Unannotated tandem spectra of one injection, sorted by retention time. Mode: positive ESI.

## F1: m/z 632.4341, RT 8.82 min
mz_values <- c(226.9497, 251.0920, 252.0973, 270.1962, 293.1710, 307.1501, 325.1665, 572.3887, 573.3994, 575.3472, 576.3570, 629.3951, 629.4396, 630.3950)
intensity_values <- c(54, 82, 57, 41, 51, 90, 65, 94, 57, 100, 86, 53, 55, 53)

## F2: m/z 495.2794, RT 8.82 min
mz_values <- c(121.1012, 148.0853, 172.1103, 184.1181, 207.0525, 247.1603, 315.2235, 357.2310, 381.2146, 394.2332, 425.2946, 429.0998, 453.3159, 493.2835)
intensity_values <- c(56, 52, 56, 57, 63, 57, 54, 57, 54, 63, 62, 62, 53, 100)

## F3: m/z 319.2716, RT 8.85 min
mz_values <- c(91.0540, 107.0878, 112.0495, 119.0845, 121.1006, 129.0716, 130.0707, 131.0805, 135.1162, 171.1151, 175.1059, 178.1212, 193.1522, 234.0411)
intensity_values <- c(43, 41, 43, 60, 66, 100, 38, 52, 35, 41, 34, 40, 35, 36)

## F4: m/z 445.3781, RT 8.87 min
mz_values <- c(107.0504, 141.0540, 149.0560, 233.0255, 279.1257, 289.1838, 289.2447, 331.2288, 335.1961, 402.2614, 405.2408, 443.2363, 443.3226, 443.3545)
intensity_values <- c(39, 100, 42, 39, 63, 37, 35, 35, 45, 37, 39, 36, 59, 52)

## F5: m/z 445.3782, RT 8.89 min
mz_values <- c(111.0780, 119.0878, 122.9831, 137.1347, 141.0563, 245.1832, 246.1253, 305.1906, 319.1931, 320.2180, 377.3146, 431.2373, 442.3715, 443.3602)
intensity_values <- c(51, 52, 59, 46, 45, 61, 44, 52, 45, 53, 44, 46, 85, 100)

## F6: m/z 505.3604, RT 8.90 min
mz_values <- c(277.1164, 279.0897, 289.1433, 302.8897, 375.2419, 391.2115, 393.2226, 403.3261, 443.1559, 463.3529, 464.3609, 503.3110, 503.3472, 503.4041)
intensity_values <- c(29, 39, 31, 29, 29, 49, 29, 30, 31, 53, 35, 52, 100, 61)

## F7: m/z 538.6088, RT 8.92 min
mz_values <- c(127.1154, 157.0990, 211.0598, 236.1255, 239.0441, 257.2611, 258.1261, 282.1306, 282.3140, 370.2622, 418.2411, 520.6269, 536.6033, 536.8257)
intensity_values <- c(43, 37, 38, 41, 37, 49, 36, 44, 56, 67, 39, 43, 100, 38)

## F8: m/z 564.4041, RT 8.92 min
mz_values <- c(197.0811, 213.1468, 226.9459, 279.0867, 352.2418, 370.2571, 391.7766, 392.2349, 407.2108, 482.3738, 483.3886, 504.3600, 505.3612, 561.3250)
intensity_values <- c(41, 26, 42, 30, 29, 100, 26, 46, 24, 75, 33, 50, 33, 27)

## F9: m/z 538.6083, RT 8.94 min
mz_values <- c(109.1007, 177.1256, 179.0754, 191.1757, 236.1256, 262.1103, 277.1589, 282.3183, 291.2230, 312.7219, 492.5796, 495.2582, 520.5831, 536.6056)
intensity_values <- c(38, 22, 30, 22, 53, 22, 32, 30, 28, 24, 22, 27, 40, 100)

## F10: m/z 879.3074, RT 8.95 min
mz_values <- c(93.0682, 226.9409, 242.9191, 273.1279, 361.2698, 380.8091, 463.2880, 471.1034, 472.1022, 473.1015, 474.0991, 475.1184, 479.2596, 877.4219)
intensity_values <- c(23, 22, 18, 19, 17, 17, 22, 100, 29, 97, 72, 25, 17, 17)

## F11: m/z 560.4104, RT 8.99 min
mz_values <- c(177.0889, 179.0687, 197.0811, 236.1325, 239.0910, 336.1438, 391.2112, 446.2521, 448.2642, 451.2299, 500.3692, 503.3366, 557.3676, 558.3749)
intensity_values <- c(20, 29, 60, 15, 22, 14, 15, 15, 36, 25, 15, 38, 16, 100)

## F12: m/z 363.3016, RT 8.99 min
mz_values <- c(93.0706, 109.0646, 119.0880, 123.0822, 137.0955, 142.9929, 159.9670, 179.1426, 180.1479, 181.1435, 205.1241, 213.1630, 307.2229, 361.2739)
intensity_values <- c(8, 18, 9, 14, 8, 8, 7, 100, 16, 7, 7, 8, 11, 8)

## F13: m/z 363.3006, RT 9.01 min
mz_values <- c(107.0318, 123.0791, 123.1160, 137.1002, 151.1065, 179.1439, 180.1464, 240.1675, 263.1956, 272.1665, 283.2908, 307.2279, 334.7478, 361.2138)
intensity_values <- c(14, 34, 16, 15, 15, 100, 25, 14, 14, 14, 16, 18, 14, 14)

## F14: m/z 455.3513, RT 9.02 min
mz_values <- c(71.0572, 97.0270, 109.0978, 123.0818, 141.1710, 153.0549, 154.0586, 171.0657, 179.0788, 194.0883, 195.0767, 241.1277, 285.0254, 455.3512)
intensity_values <- c(4, 5, 4, 5, 6, 100, 10, 5, 5, 4, 4, 4, 5, 12)

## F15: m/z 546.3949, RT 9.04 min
mz_values <- c(165.0496, 183.0611, 222.1128, 225.0784, 293.1734, 376.1830, 434.2481, 477.3193, 485.3963, 489.3185, 543.3544, 543.4333, 544.3588, 544.4076)
intensity_values <- c(71, 69, 35, 60, 43, 72, 37, 67, 62, 56, 42, 100, 64, 47)

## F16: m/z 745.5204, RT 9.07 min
mz_values <- c(221.0810, 224.1277, 233.1772, 250.1327, 315.1568, 419.3029, 421.3174, 477.3190, 663.4921, 664.5562, 685.4743, 686.4880, 741.5262, 743.4412)
intensity_values <- c(21, 23, 20, 20, 19, 24, 20, 33, 45, 20, 100, 46, 21, 24)

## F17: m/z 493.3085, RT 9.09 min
mz_values <- c(122.1066, 137.0536, 162.0810, 204.1391, 247.1796, 278.1819, 279.1687, 293.1128, 299.2853, 321.1851, 464.2343, 474.3709, 491.2512, 491.4056)
intensity_values <- c(66, 72, 78, 67, 89, 70, 69, 100, 80, 67, 69, 78, 81, 91)

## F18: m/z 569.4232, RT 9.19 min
mz_values <- c(161.0993, 179.0695, 181.0498, 181.0846, 207.0581, 209.0779, 226.9514, 230.1056, 235.0580, 248.1256, 253.0706, 266.1398, 460.2637, 512.3673)
intensity_values <- c(26, 35, 59, 47, 35, 31, 61, 24, 27, 48, 100, 75, 28, 30)

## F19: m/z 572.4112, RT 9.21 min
mz_values <- c(177.0859, 202.1213, 220.1310, 248.1271, 250.1270, 266.1387, 267.1434, 349.1415, 400.2451, 401.2421, 460.2635, 461.2712, 512.3682, 513.3774)
intensity_values <- c(22, 24, 48, 79, 20, 100, 23, 25, 48, 25, 38, 34, 53, 24)

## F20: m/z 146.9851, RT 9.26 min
mz_values <- c(92.0288, 103.9488, 105.9511, 117.0550, 119.0597, 121.9655, 122.9699, 129.8849, 131.0574, 131.9636, 133.0752, 133.9556, 134.0961)
intensity_values <- c(50, 33, 61, 33, 44, 27, 41, 23, 47, 47, 100, 63, 42)

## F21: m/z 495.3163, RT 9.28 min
mz_values <- c(137.1002, 158.9638, 181.0847, 200.0254, 219.1000, 226.9511, 238.9631, 265.1107, 360.3339, 462.7818, 492.3397, 492.3770, 493.2518, 493.3519)
intensity_values <- c(66, 94, 63, 58, 58, 85, 60, 65, 84, 57, 60, 91, 100, 64)

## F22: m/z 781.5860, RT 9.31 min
mz_values <- c(107.9666, 157.1178, 301.1464, 305.2162, 339.3520, 391.2810, 392.2841, 413.2660, 414.2641, 415.2780, 415.4083, 417.3727, 777.5646, 778.5779)
intensity_values <- c(19, 9, 13, 9, 11, 100, 15, 99, 41, 10, 10, 29, 10, 12)

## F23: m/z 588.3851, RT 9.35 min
mz_values <- c(174.0331, 183.0560, 236.2327, 249.1161, 251.0814, 263.1215, 286.1604, 301.1788, 394.3567, 528.4127, 571.4214, 585.4774, 586.3961, 586.4953)
intensity_values <- c(60, 64, 62, 98, 61, 61, 66, 68, 65, 65, 79, 100, 88, 74)

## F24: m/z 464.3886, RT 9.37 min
mz_values <- c(121.1000, 148.1124, 149.0996, 149.1336, 166.1221, 167.1082, 176.1060, 177.1120, 193.0858, 194.1185, 204.1019, 222.1120, 223.1155, 240.1172)
intensity_values <- c(74, 100, 36, 49, 63, 45, 94, 50, 44, 67, 39, 99, 42, 41)

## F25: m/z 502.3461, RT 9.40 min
mz_values <- c(111.0027, 151.0450, 180.0733, 219.1584, 262.2338, 279.2015, 378.8284, 391.3103, 417.3243, 442.3776, 444.3893, 491.5238, 499.3736, 499.4046)
intensity_values <- c(84, 77, 74, 87, 84, 90, 74, 75, 79, 75, 84, 75, 79, 100)

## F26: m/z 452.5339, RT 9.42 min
mz_values <- c(95.0472, 109.1015, 114.0896, 138.1297, 151.1504, 163.1086, 217.1580, 243.2846, 247.1605, 277.1436, 301.1334, 303.1538, 405.2200, 450.2323)
intensity_values <- c(85, 94, 96, 81, 83, 92, 85, 85, 83, 96, 90, 85, 88, 100)

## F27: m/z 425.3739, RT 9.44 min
mz_values <- c(110.9127, 112.0116, 127.1074, 172.0171, 189.0882, 229.1224, 239.0767, 268.1916, 279.1092, 285.2639, 335.2176, 365.1636, 391.3188, 423.3027)
intensity_values <- c(61, 64, 62, 62, 65, 67, 68, 61, 61, 73, 100, 97, 68, 64)

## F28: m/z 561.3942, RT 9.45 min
mz_values <- c(209.1142, 211.1308, 237.1090, 285.2946, 294.1461, 373.2327, 377.3003, 449.2464, 500.3626, 558.3914, 558.4401, 558.5021, 559.4031, 559.4432)
intensity_values <- c(37, 27, 37, 25, 25, 27, 26, 44, 35, 35, 45, 31, 48, 100)

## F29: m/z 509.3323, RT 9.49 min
mz_values <- c(123.0776, 151.1141, 172.1114, 228.1207, 235.0597, 284.2925, 286.3109, 291.1878, 304.1396, 311.2933, 332.2150, 506.3528, 507.0103, 507.3281)
intensity_values <- c(47, 48, 47, 52, 52, 51, 50, 48, 53, 51, 53, 71, 55, 100)

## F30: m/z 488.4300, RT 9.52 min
mz_values <- c(122.0847, 123.0874, 187.0033, 209.0195, 216.9254, 313.1958, 319.1910, 337.0206, 374.2347, 443.3464, 459.3930, 467.0048, 486.3666, 486.3977)
intensity_values <- c(78, 54, 59, 55, 72, 57, 100, 63, 78, 57, 66, 73, 82, 84)

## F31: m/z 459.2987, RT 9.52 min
mz_values <- c(123.1152, 135.1150, 149.0876, 165.0849, 207.1333, 214.7995, 235.1236, 250.1079, 255.0551, 296.3009, 319.1804, 331.1057, 359.2436, 443.3380)
intensity_values <- c(71, 58, 70, 58, 56, 67, 56, 73, 81, 63, 100, 64, 58, 84)

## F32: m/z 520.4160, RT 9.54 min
mz_values <- c(121.1055, 149.0961, 190.1201, 209.1142, 250.1424, 251.1478, 278.1365, 296.1498, 408.2713, 457.4101, 517.3503, 517.4698, 517.5269, 518.4721)
intensity_values <- c(22, 18, 15, 25, 100, 26, 28, 14, 22, 13, 16, 33, 18, 26)

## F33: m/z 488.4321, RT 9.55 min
mz_values <- c(163.1136, 168.9167, 209.0304, 213.0958, 283.3304, 357.1632, 361.1501, 371.2507, 375.3191, 387.2656, 391.2158, 436.7900, 481.9339, 486.3974)
intensity_values <- c(99, 72, 83, 78, 87, 78, 100, 77, 83, 81, 71, 74, 84, 74)

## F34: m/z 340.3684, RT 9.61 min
mz_values <- c(93.0686, 97.0973, 107.0904, 111.0803, 114.0917, 122.1042, 128.1068, 132.0781, 169.0865, 193.0828, 212.2309, 278.9987, 313.1914, 338.3325)
intensity_values <- c(47, 46, 62, 42, 50, 43, 46, 43, 49, 43, 42, 51, 43, 100)

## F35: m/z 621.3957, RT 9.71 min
mz_values <- c(95.0857, 134.0315, 216.9273, 253.0837, 275.1617, 352.3679, 363.2821, 366.2318, 452.5117, 482.2675, 507.3796, 619.4023, 619.4677, 621.3888)
intensity_values <- c(31, 30, 49, 29, 28, 30, 30, 32, 38, 39, 28, 72, 33, 100)

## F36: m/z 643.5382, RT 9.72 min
mz_values <- c(226.9456, 252.0827, 262.2506, 429.2927, 500.4828, 501.4803, 518.4903, 519.4915, 520.5020, 625.4597, 626.4855, 640.9149, 641.4775, 641.5356)
intensity_values <- c(18, 19, 69, 17, 62, 35, 100, 62, 33, 19, 21, 22, 22, 17)

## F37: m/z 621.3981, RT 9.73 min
mz_values <- c(123.1180, 131.0896, 179.1452, 216.9287, 220.9270, 224.2051, 226.9481, 446.3301, 509.3420, 576.5562, 618.4064, 618.4785, 619.3511, 619.3993)
intensity_values <- c(69, 66, 66, 83, 76, 69, 76, 72, 73, 68, 72, 90, 100, 80)

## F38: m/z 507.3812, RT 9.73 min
mz_values <- c(123.0452, 151.0721, 179.1772, 268.2990, 269.1015, 342.9541, 353.1015, 361.1959, 393.2229, 395.2395, 396.2462, 492.5534, 504.4666, 505.3325)
intensity_values <- c(30, 25, 27, 29, 27, 27, 25, 25, 52, 59, 41, 35, 25, 100)

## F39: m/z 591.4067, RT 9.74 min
mz_values <- c(155.0363, 262.1065, 265.1816, 268.1164, 289.2746, 310.2259, 406.3346, 419.2447, 480.2624, 531.3637, 588.5030, 589.4165, 589.5199, 589.8953)
intensity_values <- c(18, 24, 18, 18, 20, 18, 21, 40, 32, 100, 35, 30, 22, 18)

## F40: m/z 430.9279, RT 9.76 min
mz_values <- c(109.0967, 112.0728, 133.0867, 139.0789, 158.9631, 185.1110, 226.9515, 233.0832, 291.0788, 296.9693, 375.3432, 388.3586, 389.3609, 429.2391)
intensity_values <- c(16, 19, 17, 20, 48, 16, 100, 17, 16, 16, 18, 16, 18, 24)

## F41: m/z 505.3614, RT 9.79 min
mz_values <- c(166.1016, 298.3152, 303.2339, 344.2717, 371.1666, 372.2618, 390.2619, 393.2308, 394.2207, 478.2805, 503.2913, 503.3292, 503.4022, 503.5278)
intensity_values <- c(37, 35, 37, 40, 49, 56, 96, 100, 52, 37, 49, 75, 51, 45)

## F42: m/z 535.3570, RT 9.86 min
mz_values <- c(254.2855, 283.1829, 286.3069, 350.8978, 389.2301, 473.3528, 492.5449, 496.2695, 520.5756, 521.5836, 532.4758, 533.3264, 533.3740, 533.4305)
intensity_values <- c(43, 46, 65, 35, 34, 50, 100, 35, 98, 35, 34, 54, 70, 35)

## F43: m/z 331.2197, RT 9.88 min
mz_values <- c(119.0814, 121.0989, 123.0406, 187.0353, 194.9122, 205.1180, 211.0812, 229.0737, 233.1098, 261.9274, 302.1664, 327.8674, 328.3866, 329.2491)
intensity_values <- c(91, 85, 91, 87, 87, 85, 65, 70, 70, 72, 65, 100, 87, 89)

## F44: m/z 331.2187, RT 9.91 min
mz_values <- c(103.0517, 142.8924, 158.9685, 159.0764, 163.0090, 189.0108, 229.1094, 232.1895, 273.1019, 286.1576, 288.2285, 292.1615, 301.1565, 303.1631)
intensity_values <- c(67, 33, 63, 90, 89, 58, 37, 96, 58, 83, 100, 73, 63, 56)

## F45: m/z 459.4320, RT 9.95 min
mz_values <- c(109.0588, 123.0415, 134.9803, 158.9587, 205.0808, 217.1884, 235.1257, 293.1902, 371.2348, 373.3315, 391.1877, 421.1462, 457.3603, 457.3995)
intensity_values <- c(62, 67, 100, 65, 70, 71, 62, 65, 68, 73, 63, 79, 63, 97)

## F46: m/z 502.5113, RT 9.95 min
mz_values <- c(127.9499, 135.0805, 165.0893, 177.0889, 181.0894, 199.1165, 235.0951, 253.0870, 263.1366, 277.1396, 301.2087, 375.2530, 457.2803, 457.3839)
intensity_values <- c(68, 88, 100, 71, 81, 74, 71, 68, 85, 68, 75, 74, 68, 78)

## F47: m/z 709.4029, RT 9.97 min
mz_values <- c(141.1025, 233.0774, 279.0847, 297.0989, 341.3643, 366.3802, 466.5389, 467.5338, 594.4041, 642.3951, 646.4624, 706.4517, 706.5220, 707.4647)
intensity_values <- c(24, 33, 100, 62, 31, 35, 57, 59, 36, 25, 42, 26, 28, 40)

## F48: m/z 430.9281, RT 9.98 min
mz_values <- c(90.9805, 158.9634, 184.0727, 195.1075, 207.0960, 226.9510, 227.9583, 293.1813, 388.8781, 428.7258, 429.1875, 429.2889, 429.3278, 429.3674)
intensity_values <- c(11, 29, 12, 13, 12, 100, 15, 11, 11, 13, 23, 17, 27, 32)

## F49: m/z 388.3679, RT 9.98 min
mz_values <- c(111.0051, 137.1353, 165.0849, 180.0445, 181.1518, 183.0588, 213.1139, 219.1531, 247.0984, 273.1790, 283.1504, 319.1447, 342.1775, 380.7611)
intensity_values <- c(86, 86, 80, 92, 78, 75, 94, 84, 76, 86, 98, 82, 100, 78)

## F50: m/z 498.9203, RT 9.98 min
mz_values <- c(149.1362, 158.9633, 195.0991, 226.9512, 358.2559, 361.2987, 362.9349, 388.3520, 433.7932, 496.2846, 496.3318, 497.2798, 497.3547, 497.4040)
intensity_values <- c(7, 26, 7, 100, 8, 8, 11, 10, 7, 11, 23, 8, 14, 10)

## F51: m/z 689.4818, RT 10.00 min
mz_values <- c(164.0789, 226.9476, 422.7589, 466.5276, 467.5312, 559.4434, 602.4597, 629.4762, 685.3380, 686.4515, 686.4659, 686.4823, 687.4413, 687.5373)
intensity_values <- c(32, 37, 39, 42, 46, 37, 39, 37, 34, 100, 42, 42, 70, 67)

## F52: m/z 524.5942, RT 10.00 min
mz_values <- c(169.0725, 207.1104, 255.2904, 268.3050, 296.3318, 407.2347, 409.2534, 457.3221, 459.4130, 481.5172, 506.5610, 522.2800, 522.3174, 522.5941)
intensity_values <- c(8, 8, 8, 10, 9, 8, 11, 9, 12, 10, 10, 11, 11, 100)

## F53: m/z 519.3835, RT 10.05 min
mz_values <- c(123.1245, 149.0944, 285.0616, 385.1698, 389.3322, 407.2426, 418.3126, 459.4254, 461.2589, 481.2539, 516.4530, 517.2657, 517.3983, 517.4490)
intensity_values <- c(28, 29, 38, 43, 29, 100, 46, 40, 29, 40, 33, 32, 31, 50)

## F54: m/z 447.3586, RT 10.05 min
mz_values <- c(149.0231, 174.1875, 180.0866, 209.0821, 237.1091, 263.0961, 316.2312, 333.1975, 335.2278, 377.2144, 445.2851, 445.3268, 445.3676, 447.3567)
intensity_values <- c(65, 25, 27, 26, 27, 33, 24, 27, 27, 26, 46, 100, 46, 41)

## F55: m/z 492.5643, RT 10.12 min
mz_values <- c(55.0026, 133.0637, 135.0039, 164.0864, 179.1748, 203.2132, 220.9332, 228.2407, 280.0108, 355.8450, 373.3060, 473.3615, 490.3216, 490.5294)
intensity_values <- c(80, 80, 75, 75, 81, 91, 88, 80, 86, 77, 81, 78, 100, 89)

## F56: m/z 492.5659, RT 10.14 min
mz_values <- c(115.0699, 125.0204, 194.0913, 221.1109, 270.3125, 278.1423, 282.3103, 317.2063, 335.3966, 396.2364, 433.3133, 443.3170, 490.3600, 490.5314)
intensity_values <- c(61, 100, 92, 68, 80, 60, 80, 59, 68, 69, 61, 65, 84, 67)

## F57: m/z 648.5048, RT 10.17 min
mz_values <- c(190.1220, 226.9545, 245.1135, 286.1440, 287.1470, 304.1566, 360.2189, 378.2276, 379.2281, 406.2210, 407.2227, 466.5360, 557.4161, 645.5063)
intensity_values <- c(49, 33, 33, 53, 65, 41, 41, 100, 53, 65, 31, 36, 31, 39)

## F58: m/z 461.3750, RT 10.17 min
mz_values <- c(199.0948, 205.1101, 228.8095, 255.0582, 261.0369, 291.1875, 311.1421, 329.1625, 365.2895, 459.2223, 459.3001, 459.3395, 459.3767, 459.4143)
intensity_values <- c(37, 33, 35, 33, 41, 33, 35, 38, 35, 33, 45, 100, 57, 85)

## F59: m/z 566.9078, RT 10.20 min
mz_values <- c(121.1028, 158.9626, 183.1826, 226.9505, 270.3343, 279.1556, 284.3103, 453.2534, 501.4148, 520.5709, 533.8647, 564.3741, 564.4204, 565.3726)
intensity_values <- c(14, 14, 13, 100, 13, 13, 16, 13, 13, 17, 14, 24, 14, 17)

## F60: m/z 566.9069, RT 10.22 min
mz_values <- c(109.1027, 158.9653, 191.1821, 203.0994, 226.9536, 253.1509, 254.2954, 279.1529, 282.3132, 310.3170, 563.3781, 564.3749, 564.4355, 565.3783)
intensity_values <- c(26, 71, 24, 21, 100, 18, 24, 23, 29, 21, 31, 28, 27, 29)

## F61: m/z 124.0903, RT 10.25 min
mz_values <- c(52.8974, 105.0659, 106.0633, 106.0864, 107.0722, 121.0887, 122.0847)
intensity_values <- c(36, 25, 100, 24, 53, 28, 29)

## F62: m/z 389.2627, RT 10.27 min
mz_values <- c(109.1152, 164.9899, 182.1573, 195.1439, 197.0468, 241.1521, 251.0809, 295.1844, 303.2334, 323.1387, 368.8235, 372.1679, 386.3341, 387.2420)
intensity_values <- c(59, 59, 48, 65, 57, 61, 47, 47, 65, 59, 51, 61, 49, 100)

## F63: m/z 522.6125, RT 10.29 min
mz_values <- c(123.0408, 181.0899, 193.2103, 268.3051, 272.2979, 282.3087, 283.3251, 293.1768, 407.9010, 506.5618, 519.3997, 519.5700, 520.3137, 520.4050)
intensity_values <- c(30, 28, 29, 37, 42, 47, 29, 31, 30, 80, 74, 53, 31, 100)

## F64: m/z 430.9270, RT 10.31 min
mz_values <- c(123.0405, 158.9643, 165.0894, 213.8779, 226.9514, 278.1018, 310.1377, 345.2906, 365.1398, 429.1838, 429.2531, 429.2997, 429.3283, 429.3601)
intensity_values <- c(15, 98, 22, 12, 100, 12, 15, 24, 15, 18, 41, 29, 19, 19)

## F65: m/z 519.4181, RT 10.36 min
mz_values <- c(135.1247, 237.1449, 270.3139, 278.1533, 321.2365, 449.2419, 450.2403, 499.2393, 516.3694, 517.2784, 517.3568, 517.3948, 517.4237, 517.5438)
intensity_values <- c(37, 58, 52, 34, 36, 64, 36, 38, 41, 100, 66, 52, 50, 56)

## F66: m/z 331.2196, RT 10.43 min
mz_values <- c(110.1049, 110.1216, 123.0782, 179.1051, 193.0827, 213.0435, 220.1377, 261.2903, 289.1356, 298.1805, 301.1642, 302.1632, 315.2588, 329.1953)
intensity_values <- c(57, 82, 56, 72, 64, 69, 80, 84, 77, 72, 59, 59, 100, 72)

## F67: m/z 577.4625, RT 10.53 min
mz_values <- c(175.0502, 236.1564, 284.2959, 291.1661, 291.2306, 312.3357, 335.2095, 336.1795, 387.1986, 465.3399, 509.0671, 574.4764, 575.4218, 575.5060)
intensity_values <- c(36, 26, 57, 27, 36, 28, 26, 30, 27, 26, 28, 34, 100, 30)

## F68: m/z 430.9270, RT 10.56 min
mz_values <- c(158.9635, 161.0231, 163.1033, 184.8912, 226.9493, 252.1414, 253.0334, 253.1094, 313.1912, 365.1590, 371.2926, 385.2040, 429.2628, 429.3310)
intensity_values <- c(100, 41, 35, 32, 60, 38, 43, 45, 43, 36, 38, 37, 48, 51)

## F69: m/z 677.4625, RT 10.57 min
mz_values <- c(138.0756, 177.1154, 226.9498, 247.1317, 261.1612, 447.2967, 494.5574, 612.4816, 616.5017, 617.4316, 674.4600, 674.5150, 675.3881, 675.5541)
intensity_values <- c(59, 55, 100, 57, 55, 60, 72, 66, 75, 85, 82, 80, 63, 80)

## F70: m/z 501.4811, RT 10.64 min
mz_values <- c(90.9769, 133.1324, 158.9619, 195.1042, 226.9504, 250.8539, 271.0967, 331.1882, 350.2312, 413.1835, 424.9951, 437.2338, 499.3193, 499.4469)
intensity_values <- c(41, 28, 96, 42, 100, 25, 24, 25, 25, 24, 30, 26, 35, 52)

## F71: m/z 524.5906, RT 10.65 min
mz_values <- c(141.0927, 149.1359, 165.0834, 183.1310, 219.1320, 226.2511, 250.1514, 253.8734, 254.2863, 268.3086, 282.3197, 319.2187, 463.1792, 522.5944)
intensity_values <- c(11, 11, 10, 11, 10, 17, 11, 10, 15, 11, 18, 10, 10, 100)

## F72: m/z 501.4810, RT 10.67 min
mz_values <- c(123.0541, 150.0611, 158.9633, 174.0120, 226.9502, 263.2181, 268.1687, 321.8773, 413.3821, 485.4033, 498.7922, 499.3356, 499.3989, 499.4447)
intensity_values <- c(63, 40, 100, 42, 82, 46, 41, 41, 42, 75, 42, 66, 52, 92)

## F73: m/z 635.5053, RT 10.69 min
mz_values <- c(155.0789, 158.9648, 207.0618, 225.0747, 226.9517, 237.1056, 294.9391, 362.9247, 494.5775, 571.4840, 573.4650, 574.5189, 632.4312, 633.4774)
intensity_values <- c(11, 11, 13, 26, 100, 8, 10, 10, 11, 10, 9, 9, 13, 17)

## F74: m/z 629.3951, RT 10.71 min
mz_values <- c(149.1268, 197.0840, 205.0450, 218.9268, 226.9574, 417.3832, 421.1938, 525.2691, 569.3647, 603.3825, 626.5072, 627.3521, 627.4349, 627.5314)
intensity_values <- c(40, 39, 43, 43, 54, 58, 38, 38, 38, 36, 51, 44, 51, 100)

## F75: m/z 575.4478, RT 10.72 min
mz_values <- c(155.0692, 181.0477, 253.1812, 271.1871, 275.1735, 369.2075, 371.1609, 438.6995, 463.3039, 517.4204, 573.3195, 573.4074, 573.4203, 573.4788)
intensity_values <- c(28, 26, 50, 36, 26, 29, 34, 27, 71, 44, 27, 28, 31, 100)

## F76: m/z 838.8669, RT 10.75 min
mz_values <- c(199.0559, 226.9547, 286.3041, 294.9435, 334.1809, 346.1595, 347.1702, 362.9230, 406.1842, 430.9176, 494.5620, 498.9074, 566.9042, 691.4908)
intensity_values <- c(24, 48, 27, 27, 23, 47, 22, 62, 31, 100, 41, 42, 24, 22)

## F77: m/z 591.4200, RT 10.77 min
mz_values <- c(123.1160, 151.1482, 190.1738, 249.1613, 265.1793, 283.1871, 284.1917, 388.2699, 501.4767, 529.4155, 588.4916, 589.3463, 589.3889, 589.4414)
intensity_values <- c(31, 22, 26, 24, 46, 22, 26, 26, 27, 31, 29, 30, 54, 100)

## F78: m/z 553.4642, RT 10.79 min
mz_values <- c(109.0637, 135.0422, 137.0603, 153.0515, 181.0488, 182.0539, 199.0594, 226.9481, 254.2873, 450.2327, 464.5130, 550.6281, 551.3503, 551.6224)
intensity_values <- c(21, 5, 7, 5, 100, 11, 11, 5, 5, 5, 5, 6, 11, 11)

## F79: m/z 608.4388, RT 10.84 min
mz_values <- c(152.1552, 177.1608, 219.1084, 284.2949, 301.1264, 361.1957, 381.1875, 391.2909, 494.5602, 605.6505, 605.8732, 606.3658, 606.4300, 606.5618)
intensity_values <- c(59, 65, 87, 72, 74, 96, 61, 100, 74, 63, 80, 61, 70, 87)

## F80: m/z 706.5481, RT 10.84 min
mz_values <- c(111.1181, 123.0871, 221.1223, 226.9616, 253.1445, 306.2562, 344.1825, 352.3127, 418.2683, 436.2705, 482.2707, 586.4332, 594.4060, 704.5602)
intensity_values <- c(78, 68, 65, 69, 75, 76, 59, 66, 63, 62, 59, 96, 99, 100)

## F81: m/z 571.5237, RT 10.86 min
mz_values <- c(109.0631, 181.0499, 191.1902, 196.0979, 199.0634, 333.1747, 351.1789, 463.3033, 465.5337, 473.4360, 535.2808, 569.3619, 569.3965, 569.4924)
intensity_values <- c(44, 47, 30, 27, 39, 35, 26, 93, 26, 27, 26, 32, 36, 100)

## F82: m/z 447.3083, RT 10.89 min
mz_values <- c(163.1415, 188.9757, 189.0851, 228.1318, 235.1656, 327.8207, 359.1820, 389.2750, 402.8031, 445.2392, 445.2920, 445.3295, 445.3608, 445.4118)
intensity_values <- c(29, 28, 31, 34, 28, 30, 28, 34, 33, 37, 69, 100, 39, 29)

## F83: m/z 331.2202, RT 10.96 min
mz_values <- c(103.9528, 119.0856, 149.1355, 187.1100, 192.0439, 229.1578, 240.2529, 265.1388, 273.1565, 274.1688, 275.1617, 313.1731, 318.3047, 329.1872)
intensity_values <- c(58, 75, 53, 71, 62, 67, 35, 76, 100, 47, 60, 82, 62, 67)

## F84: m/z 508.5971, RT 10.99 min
mz_values <- c(163.0782, 175.1085, 214.2540, 263.1212, 267.1202, 279.1144, 375.2078, 406.3359, 414.4916, 505.3405, 506.2610, 506.3471, 506.4357, 506.5665)
intensity_values <- c(25, 24, 23, 29, 41, 26, 24, 25, 24, 63, 24, 100, 39, 73)

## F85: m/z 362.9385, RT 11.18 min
mz_values <- c(89.0561, 158.9626, 165.0827, 167.0730, 176.9735, 226.9524, 275.1338, 276.2111, 277.1729, 289.2080, 293.1799, 360.2182, 361.2264, 361.2736)
intensity_values <- c(19, 78, 18, 23, 19, 29, 24, 20, 20, 29, 24, 19, 80, 100)

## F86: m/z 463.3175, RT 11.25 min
mz_values <- c(123.0430, 177.1238, 221.1639, 226.9598, 253.1321, 253.1669, 296.1360, 323.1784, 348.2193, 349.1894, 353.1915, 415.3390, 461.2573, 461.3091)
intensity_values <- c(90, 81, 79, 91, 71, 84, 71, 72, 74, 75, 96, 84, 99, 100)

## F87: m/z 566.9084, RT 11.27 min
mz_values <- c(111.1139, 129.1711, 158.9632, 162.0504, 226.9502, 257.0099, 282.3133, 367.1628, 467.5373, 563.3640, 564.3750, 565.2699, 565.3367, 565.3708)
intensity_values <- c(7, 6, 27, 8, 100, 7, 8, 7, 9, 16, 13, 8, 10, 7)

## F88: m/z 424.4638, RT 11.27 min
mz_values <- c(136.0510, 153.1216, 155.0140, 193.0857, 197.1223, 198.1800, 228.2152, 234.1293, 235.1384, 278.1418, 291.2345, 298.1910, 383.4331, 422.2198)
intensity_values <- c(62, 67, 60, 63, 60, 100, 70, 60, 66, 62, 73, 62, 62, 66)

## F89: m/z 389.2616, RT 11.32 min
mz_values <- c(161.1006, 165.0605, 177.1147, 178.9924, 205.1286, 219.1516, 247.0907, 254.8756, 259.0744, 284.1747, 297.2012, 341.2527, 376.0441, 387.2259)
intensity_values <- c(32, 30, 28, 55, 29, 31, 30, 28, 29, 29, 29, 35, 32, 100)

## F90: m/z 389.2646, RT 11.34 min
mz_values <- c(123.1121, 151.8591, 174.0889, 178.9944, 231.0919, 231.9611, 251.1271, 253.1016, 277.1430, 303.2177, 325.3446, 331.1357, 369.2002, 387.2383)
intensity_values <- c(56, 57, 66, 68, 65, 61, 57, 71, 100, 60, 66, 71, 88, 95)

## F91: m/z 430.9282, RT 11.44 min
mz_values <- c(90.9742, 148.0752, 158.9621, 179.0275, 226.9510, 252.1410, 253.1406, 275.1714, 277.1427, 283.2747, 305.2461, 373.2289, 375.2411, 429.2827)
intensity_values <- c(38, 24, 100, 23, 68, 26, 23, 30, 26, 26, 24, 27, 23, 27)

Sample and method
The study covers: Acropora, Porites
Acquired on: maXis
Study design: Coral holobionts on remote reef islands were sampled along transects across the interface with competing algae or other corals. Samples A to E run from coral, through the interaction zone, into the competitor. The study tests how self versus non-self interactions change the coral metabolome.
This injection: transect sample: B; method: maXis qTOF positive mode; material: coral or algae tissue disc; extract: 70% methanol; setting: Flint island
Project: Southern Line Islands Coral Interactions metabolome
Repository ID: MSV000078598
